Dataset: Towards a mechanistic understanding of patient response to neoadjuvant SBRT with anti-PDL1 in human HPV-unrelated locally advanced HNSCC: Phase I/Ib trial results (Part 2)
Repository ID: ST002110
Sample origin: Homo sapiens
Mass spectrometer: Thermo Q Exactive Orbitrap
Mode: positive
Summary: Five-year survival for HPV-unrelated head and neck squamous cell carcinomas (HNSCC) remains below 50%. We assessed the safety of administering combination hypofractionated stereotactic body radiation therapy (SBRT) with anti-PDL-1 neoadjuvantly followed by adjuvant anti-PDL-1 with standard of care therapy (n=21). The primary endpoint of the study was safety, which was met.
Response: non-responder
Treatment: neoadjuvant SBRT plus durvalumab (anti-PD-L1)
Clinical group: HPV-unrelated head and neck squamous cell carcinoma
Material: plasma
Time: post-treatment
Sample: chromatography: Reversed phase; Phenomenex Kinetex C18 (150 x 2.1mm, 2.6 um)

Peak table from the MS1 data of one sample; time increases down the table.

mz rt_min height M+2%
354.337 2.95 4.7e3 -
132.055 2.95 4.3e3 -
81.045 2.96 6.9e4 -
99.055 2.96 2.5e4 -
98.071 2.96 1.7e4 -
84.057 2.96 1.1e4 -
152.082 2.96 7.8e3 -
110.071 2.96 5.6e3 -
100.039 2.96 4.9e3 -
109.076 2.96 4.7e3 -
731.540 2.96 3.6e3 -
521.419 2.98 9.9e3 -
570.355 2.98 8.3e3 -
561.412 2.98 4.2e3 -
592.337 2.98 2.2e3 -
821.587 2.98 1.5e3 -
81.045 3.00 6.0e4 -
71.060 3.00 1.2e4 -
112.519 3.00 2.6e3 -
129.066 3.00 2.5e3 -
224.011 3.00 1.2e3 -
198.017 3.01 1.8e3 -
781.053 3.01 1.5e3 -
767.068 3.01 1.3e3 -
539.430 3.01 1.5e3 -
834.655 3.01 1.4e3 -
91.006 3.01 1.3e3 -
104.107 3.02 1.4e4 -
111.091 3.02 3.8e3 -
198.185 3.02 2.6e3 -
305.303 3.02 2.0e3 -
252.196 3.02 1.4e3 -
226.951 3.02 1.2e3 -
195.993 3.02 1.2e3 -
140.082 3.03 8.7e4 -
81.045 3.03 6.1e4 -
102.091 3.03 5.7e4 -
105.953 3.03 3.9e4 -
179.093 3.03 3.6e4 -
82.945 3.03 3.0e4 -
